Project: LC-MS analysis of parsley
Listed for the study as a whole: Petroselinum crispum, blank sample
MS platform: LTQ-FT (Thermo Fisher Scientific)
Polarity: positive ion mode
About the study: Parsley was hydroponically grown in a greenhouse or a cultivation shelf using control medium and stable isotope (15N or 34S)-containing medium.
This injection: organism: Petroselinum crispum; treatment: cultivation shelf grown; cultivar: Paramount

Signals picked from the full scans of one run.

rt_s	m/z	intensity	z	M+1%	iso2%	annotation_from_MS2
2728	1129.3034	7.0e6	1	56	22
2743	993.2869	4.8e5	1	48	18
2746	429.1390	9.1e5	1	19	5
2746	873.2091	4.1e5	1	39	-
2749	599.1971	5.4e5	1	30	-
2749	446.1658	3.8e5	1	19	-
2751	657.2588	2.4e5	1	30	-
2757	695.2919	5.9e5	1	44	-
2760	1159.3140	4.6e5	1	62	23
2763	1189.3260	1.1e6	1	58	-
2778	667.1500	3.6e5	1	31	-
2778	845.4375	2.5e5	1	41	-
2788	301.0704	5.1e5	1	20	-
2790	595.1655	1.6e7	1	30	8	C27H31O15+
2790	1189.3251	4.0e6	1	61	24
2801	373.2217	9.8e5	1	22	-
2801	438.2330	2.4e5	-	-	-
2806	535.1081	3.3e5	1	28	-
2814	651.1551	5.6e6	1	32	8
2821	663.2659	4.5e5	1	39	-
2821	593.2800	2.8e5	1	30	-
2824	451.0872	2.7e5	1	23	-
2837	433.1126	1.7e6	1	26	-
2837	434.2018	2.4e5	-	-	-
2841	737.2295	5.0e5	1	39	-
2845	679.2975	2.7e6	1	41	10
2845	900.3772	5.6e5	-	-	-
2845	677.2821	3.6e5	1	45	-
2853	1119.3775	1.3e6	-	-	-
2853	486.2544	8.4e5	1	22	-
2853	339.0920	7.6e5	1	13	-
2853	1121.3866	3.0e5	-	-	-
2853	521.1287	3.0e5	-	-	-
2855	469.2281	1.9e6	1	20	5
2855	937.4500	1.8e6	1	45	-
2857	1303.3143	1.2e6	1	40	11
2869	651.1543	7.8e7	1	32	9
2869	271.0600	1.2e6	1	16	-
2886	1301.3080	4.2e6	1	63	-
2899	598.2280	1.4e7	1	36	8
2899	1331.3191	1.4e6	1	67	30
2899	417.1752	2.4e5	-	-	-
2909	457.2065	5.1e5	1	28	-
2916	612.2437	2.6e5	1	32	-
2919	1361.3276	2.8e6	1	65	36
2922	681.1655	3.3e7	1	33	10
2922	301.0705	5.8e5	1	19	-
2925	446.1655	2.0e6	1	22	-
2925	474.1966	3.3e5	-	-	-
2929	429.1389	2.4e6	1	21	4
2929	857.2714	1.4e6	1	45	-
2929	1109.2994	1.4e6	1	55	23
2929	411.1284	9.4e5	1	22	-
2929	874.2982	8.3e5	1	43	-
2929	677.1929	6.7e5	1	41	-
2929	393.1178	5.2e5	1	19	-
2929	497.1150	3.7e5	-	-	-
2933	1107.4253	2.5e5	-	-	-
2933	523.3476	2.5e5	-	-	-
2936	679.2972	2.2e7	1	40	9
2936	522.2238	3.4e5	1	33	-
2936	647.2713	3.0e5	-	-	-
2940	642.2183	4.5e6	1	35	9
2955	737.1555	9.7e6	1	37	10
2955	677.2818	5.2e5	1	34	-
2963	459.2223	1.3e6	1	25	-
2967	651.1555	2.3e6	1	33	8
2967	665.2074	8.9e5	1	36	8	C31H37O16+
2971	823.2289	1.3e6	1	31	14
2980	449.2381	2.8e5	-	-	-
2980	466.2646	2.5e5	1	20	-
2988	553.1552	3.7e5	1	28	-
2999	1037.2200	2.1e6	1	54	20
3002	519.1127	1.5e7	1	27	6
3002	271.0599	5.7e5	1	16	-
3006	767.1664	7.2e5	1	34	9
3010	613.2703	2.5e6	1	29	8
3010	630.2964	6.7e5	1	32	-
3010	483.1343	4.2e5	1	16	-
3018	555.2283	4.8e5	1	27	-
3018	572.2547	3.1e5	1	27	-
3021	598.2278	3.2e5	1	33	-
3030	512.2695	3.0e5	1	22	-
3030	495.2436	2.8e5	1	27	-
3030	339.0920	2.4e5	-	-	-
3034	737.1930	1.4e6	1	35	9
3034	679.1865	4.1e5	1	33	-
3038	483.1343	3.1e5	-	-	-
3038	501.1446	2.7e5	-	-	-
3038	654.2966	2.6e5	1	26	-
3047	677.2813	2.7e6	1	40	10
3047	693.2769	2.9e5	1	39	-
3054	301.0704	3.0e5	1	17	-
3054	421.2066	2.4e5	1	23	-
3058	549.1237	6.4e6	1	28	7
3058	1097.2414	7.6e5	1	55	21
3058	593.2078	2.7e5	1	25	-
3064	779.2036	2.5e5	1	37	-
3073	857.2132	5.1e5	1	42	-
3073	807.3458	2.5e5	-	-	-
3094	466.2644	3.7e5	1	22	-
3099	890.4977	3.3e5	1	44	-
3103	751.2080	3.3e6	1	37	13
3103	607.1656	9.8e5	1	26	6
3103	693.1658	6.5e5	1	35	-
3106	866.4960	1.7e6	1	46	-
3106	557.2801	1.4e6	1	27	-
3106	442.2643	1.2e6	1	20	4
3106	689.3223	1.2e6	1	32	-
3106	425.2378	7.5e5	1	19	5
3106	849.4677	6.7e5	1	43	-
3106	821.3658	4.5e5	1	35	-
3106	717.4262	4.4e5	1	36	-
3106	981.5119	4.3e5	1	49	-
3106	664.3127	3.1e5	2	57	-
3106	876.4289	2.8e5	2	78	-
3106	293.1957	2.8e5	-	-	-
3106	295.1021	2.6e5	-	-	-
3115	721.2330	2.5e6	1	37	10
3115	425.0923	5.5e5	1	20	-
3115	598.2704	3.3e5	-	-	-
3115	581.2432	2.6e5	-	-	-
3125	695.1814	1.6e6	1	36	10
3134	639.2864	3.1e5	-	-	-
3138	827.2027	1.4e6	1	43	14
3138	793.2179	4.1e5	1	44	-
3148	533.1944	3.9e5	-	-	-
3153	797.1914	9.2e5	1	44	12
3158	849.2437	4.1e5	1	42	-
3167	641.2650	2.6e5	1	33	-
3170	1099.5983	2.9e5	1	15	-
3170	1099.3482	2.4e5	2	109	-
3185	1021.3175	8.1e5	1	51	17
3195	635.1599	9.4e5	1	32	8
3200	479.1544	2.7e5	-	-	-
3214	575.1390	2.4e5	-	-	-
3218	805.2174	3.1e5	1	40	-
3227	655.1651	2.8e5	1	32	-
3232	807.2326	8.0e6	1	41	12
3258	509.2012	2.3e5	1	27	-
3263	625.1548	1.1e6	1	33	9
3263	951.3497	3.7e5	1	49	18
3272	837.2429	7.2e5	1	41	-
3276	661.2864	3.9e5	1	42	-
3285	619.2736	2.9e5	1	40	-
3298	528.3010	4.0e5	1	27	-
3307	617.1862	1.3e6	1	35	9
3307	1117.2807	1.1e6	1	57	25
3307	951.3493	7.8e5	1	51	-
3307	453.1391	3.2e5	1	21	-
3307	654.0903	3.1e5	-	-	-
3307	413.1076	2.6e5	1	21	-
3307	1175.3239	2.6e5	1	64	-
3310	559.1442	6.5e6	1	30	7
3310	395.0969	1.7e6	1	20	4
3310	747.2486	3.2e5	1	37	-
3310	634.2124	2.7e5	1	26	-
3315	1134.3099	2.6e5	1	59	24
3318	576.1707	1.2e6	1	29	-
3334	821.2486	2.8e5	-	-	-
3344	631.2758	5.4e5	1	37	-
3352	655.1417	3.9e5	1	36	-
3352	644.1456	3.3e5	2	66	-
3352	639.1683	2.9e5	1	32	-
3352	671.1056	2.8e5	1	31	-
3355	634.2123	3.1e6	1	34	8
3355	1250.3938	7.2e5	1	69	32
3355	271.0811	2.7e5	-	-	-
3357	453.1390	6.8e6	1	23	5
3357	1233.3667	3.8e6	1	66	28
3357	1069.3193	2.1e6	1	60	21
3357	905.2702	1.8e6	1	47	15
3360	617.1861	1.3e7	1	33	8
3360	471.1495	4.0e6	1	23	5
3360	435.1280	2.8e5	-	-	-
3365	1175.3231	4.9e6	1	63	26
3365	1011.2769	2.0e6	1	59	21
3365	1192.3505	7.5e5	1	65	-
3365	721.1977	5.2e5	1	42	-
3367	847.2290	2.0e6	1	45	13
3370	678.3046	5.2e5	1	43	-
3375	597.1006	3.1e5	1	31	-
3378	1183.2775	8.8e5	-	-	-
3378	541.1338	4.5e5	-	-	-
3378	1347.3272	3.9e5	1	76	-
3384	559.1442	1.5e7	1	31	7
3384	395.0968	1.1e7	1	21	4
3384	377.0860	2.6e5	-	-	-
3384	643.1523	2.4e5	1	34	-
3387	1117.2792	1.5e7	1	61	23
3387	789.1860	6.4e6	1	37	12
3387	413.1076	4.7e6	1	20	4
3387	953.2351	3.7e6	1	50	-
3387	576.1706	3.2e6	1	31	8
3387	807.1973	1.9e6	1	37	12
3387	436.1237	7.3e5	1	28	-
3387	1184.2803	5.2e5	1	46	-
3389	581.1265	2.4e5	-	-	-
3392	1134.3077	1.8e6	1	61	25
3394	865.1721	3.8e5	2	71	-
3399	654.0900	3.5e5	1	36	-
3405	631.2756	5.1e5	1	35	-
3414	473.1437	9.3e5	1	23	-
3419	833.2490	1.7e6	1	44	12
3427	1191.2810	4.0e5	1	64	24
3445	651.1548	2.9e5	-	-	-
3476	305.1017	1.4e6	1	17	2
3476	309.0965	4.0e5	1	16	-
3476	473.1436	3.4e5	1	31	-
3476	490.1701	3.1e5	1	27	7
3491	735.2120	3.3e6	1	38	11
3491	663.3017	1.6e6	1	39	10
3496	559.1442	5.3e5	1	31	-
3516	617.1862	3.3e5	1	33	9
3525	801.2226	2.4e5	1	39	-
3544	645.2908	7.3e5	1	39	8
3556	559.1441	1.2e6	1	29	7
3556	576.1707	2.6e5	1	28	8
3610	645.2910	7.9e6	1	39	9
3610	613.2654	3.1e5	-	-	-
3610	683.2465	2.9e5	1	36	-
3746	1112.1191	8.4e5	1	18	-
3746	1148.1541	3.2e5	-	-	-
3751	1111.8697	7.0e5	2	106	-
3751	1112.6234	5.1e5	-	-	-
3751	1148.3925	4.2e5	-	-	-
3751	1148.6365	3.9e5	-	-	-
3751	1148.8782	2.9e5	-	-	-
3751	1111.6230	2.9e5	-	-	-
3831	316.2844	2.7e5	-	-	-
3876	316.2843	1.1e6	1	20	-
3902	649.3426	4.7e5	1	34	9
3916	643.2760	3.0e5	1	40	-
3916	777.2588	2.8e5	1	40	10
3997	187.0387	5.1e5	1	11	-
3997	228.0652	2.8e5	1	14	-
4010	318.2999	3.8e5	1	18	-
4066	217.0493	7.9e5	1	12	-
4079	1209.9254	3.3e5	-	-	-
4159	1335.7125	1.3e6	-	-	-
4159	1336.0326	1.2e6	-	-	-
4159	1335.3941	1.0e6	-	-	-
4159	1336.3526	8.6e5	-	-	-
4159	1002.0354	2.9e5	1	20	-
4243	1092.3156	3.1e5	2	66	-
4243	1092.0640	2.9e5	2	103	-
4258	583.2546	3.3e5	1	43	-
4273	247.0598	1.7e6	1	16	-
4273	258.0393	3.7e5	1	12	-
4290	217.0492	4.2e6	1	13	-
4290	258.0757	5.8e5	1	12	-
4290	243.0523	5.1e5	1	15	-
4290	202.0258	4.3e5	1	12	-
4299	677.3724	1.5e6	1	40	11
4299	694.3988	6.0e5	1	40	-
4299	659.3621	3.5e5	1	42	7
4343	387.1798	9.9e5	1	24	4
4343	790.3785	7.7e5	1	46	12
4343	811.3075	7.6e5	1	51	21
4343	425.1356	5.1e5	1	24	8
4343	404.2062	5.0e5	1	26	-
4369	487.2892	1.1e6	1	27	7
4369	469.2786	1.1e6	1	28	6
4369	504.3160	6.2e5	1	31	-
4369	325.2368	5.3e5	1	21	-
4369	973.5710	3.6e5	1	48	-
4373	990.5978	2.9e5	1	57	-
4373	525.2451	2.8e5	1	27	-
4373	509.2715	2.5e5	-	-	-
4382	677.3717	3.0e5	1	36	-
4385	929.4474	2.6e5	-	-	-
4388	253.0854	2.0e7	1	18	1
4388	505.1633	1.2e6	1	37	-
4400	599.4079	3.1e6	1	44	9
4430	615.4038	3.8e5	1	45	11
4435	259.1802	3.0e5	1	14	-
4488	476.2763	4.1e5	1	24	-
4503	317.1016	2.8e6	1	17	-
4507	750.1955	3.5e5	2	94	-
4507	615.1397	3.0e5	2	64	-
4507	607.1524	2.7e5	2	71	-
4507	492.6099	2.6e5	2	36	-
4511	603.1847	3.4e5	-	-	-
4515	573.1745	4.0e6	1	34	7
4515	859.2537	3.1e5	-	-	-
4515	614.3080	2.9e5	-	-	-
4515	590.2011	2.5e5	-	-	-
4519	287.0909	2.4e7	1	18	2
4519	735.1899	1.4e6	2	79	-
4519	600.1341	1.2e6	2	75	-
4519	203.0336	1.1e6	1	13	-
4519	592.1480	8.8e5	2	69	-
4519	477.6054	8.6e5	2	62	-
4519	328.1175	7.5e5	1	24	-
4519	244.0603	4.7e5	-	-	-
4519	878.2280	3.7e5	2	100	-
4530	746.2787	4.8e5	-	-	-
4530	535.1956	3.4e5	1	36	-
4552	518.3225	2.6e5	1	34	-
4555	679.3888	5.5e5	1	37	-
4571	220.1693	2.2e6	1	15	-
4571	261.1957	2.4e5	1	22	-
4617	489.2840	2.5e5	1	31	-
4635	518.3234	8.6e5	1	30	5
4646	273.1958	4.4e5	1	16	-
4676	1102.8172	1.2e6	1	16	-
4676	1102.5678	9.5e5	2	103	-
4676	1103.3212	7.1e5	-	-	-
4676	1102.3178	3.8e5	-	-	-
4695	478.2923	2.6e6	1	27	5
4695	359.2213	5.6e5	1	26	3
4695	341.2108	4.9e5	1	22	-
4695	337.2733	2.4e5	1	22	-
4706	599.4084	1.7e6	1	43	9
4734	193.1221	2.9e5	1	12	-
4734	234.1487	2.4e5	1	13	-
4743	655.3891	1.2e6	1	34	8
4743	672.4155	6.0e5	1	36	11
4743	637.3791	3.1e5	1	33	-
4777	478.2923	3.1e6	1	25	5
4777	955.5782	2.5e5	1	47	-
4795	599.4084	3.7e5	1	43	-
4803	234.1850	1.7e6	1	17	-
4837	497.3104	2.6e5	1	29	-
4854	655.3894	3.0e5	1	36	8
4891	520.3390	4.9e6	1	29	5
4918	583.4140	2.6e6	1	43	10
4918	517.1848	2.3e5	1	34	-
4956	433.2579	2.0e6	1	30	5
4956	471.2141	4.1e5	1	28	8
4956	903.4580	4.0e5	1	53	20
4956	455.2401	3.8e5	1	26	-
4956	450.2849	3.5e5	1	26	-
4956	251.2003	2.3e5	1	15	-
4961	373.2370	1.3e6	1	22	3
4961	355.2265	1.1e6	1	24	4
4965	395.2188	3.0e5	1	25	-
4965	767.4476	2.4e5	1	39	-
4987	520.3390	6.4e6	1	30	5
4987	1039.6726	5.5e5	1	55	20
5007	471.2142	3.2e5	1	28	9
5007	433.2582	2.7e5	1	25	-
5019	454.2924	2.8e6	1	24	4
5019	907.5768	2.6e5	1	48	-
5048	343.2264	5.2e5	1	23	-
5153	248.2007	5.3e5	1	17	-
5163	301.1067	8.3e5	1	18	-
5163	233.0442	5.5e5	1	13	-
5218	271.0962	2.0e6	1	18	2
5218	203.0336	1.7e6	1	15	-
5218	244.0602	7.4e5	1	13	-
5218	560.1580	3.4e5	2	63	-
5218	695.2029	2.4e5	2	88	-
5329	679.3448	2.7e5	1	35	16
5329	658.4156	2.4e5	1	37	7
5363	496.3395	4.3e6	1	28	5
5363	991.6711	4.8e5	1	50	18
5363	825.3683	3.1e5	1	47	-
5413	522.3550	3.4e5	1	31	6
5500	618.4273	8.1e5	1	46	10
5500	601.4246	5.3e5	1	42	10
5500	583.4145	3.4e5	1	45	9
5588	522.3552	5.1e5	1	28	6
5637	618.4266	1.1e6	1	42	10
5637	583.4140	3.4e5	1	49	12
5637	635.4302	3.4e5	1	44	11
5642	601.4241	3.0e5	1	42	-
5681	645.4000	3.9e5	1	44	9
5685	698.4470	1.2e6	1	40	11
5685	663.4092	6.6e5	1	41	10
5690	719.3763	9.5e5	1	39	16
5690	703.4024	4.8e5	1	34	-
5690	501.3574	2.4e5	1	32	-
5714	617.4200	4.9e5	-	-	-
5714	635.4298	2.9e5	1	37	10
5724	393.2034	8.5e5	1	26	4
5724	353.2108	6.6e5	1	22	-
5724	371.2213	5.5e5	1	26	-
5724	731.3762	3.6e5	1	43	15
5724	693.4202	3.5e5	1	39	-
5724	409.1774	3.2e5	1	24	7
5727	710.4467	4.5e5	1	41	12
5745	618.4264	8.7e5	1	41	11
5822	1066.2355	2.6e5	3	159	-
5839	864.5257	2.4e5	1	57	-
5872	803.3856	2.5e5	1	47	17
5932	639.4022	2.5e5	1	45	-
5940	938.5639	1.0e6	1	58	20
5940	617.4181	9.4e5	1	37	10
5940	959.4906	7.2e5	1	61	-
5944	599.4092	3.1e6	1	46	-
5944	903.5265	6.0e5	1	54	19
5952	615.4046	2.6e6	1	53	-
5952	633.4147	4.4e5	1	44	-
5956	655.3759	3.5e5	-	-	-
5956	671.3706	2.8e5	1	46	13
5965	581.3991	5.7e5	1	47	-
5978	815.4339	2.6e5	1	44	28
5983	794.5056	3.6e5	1	54	24
6006	583.4145	6.8e5	1	40	12
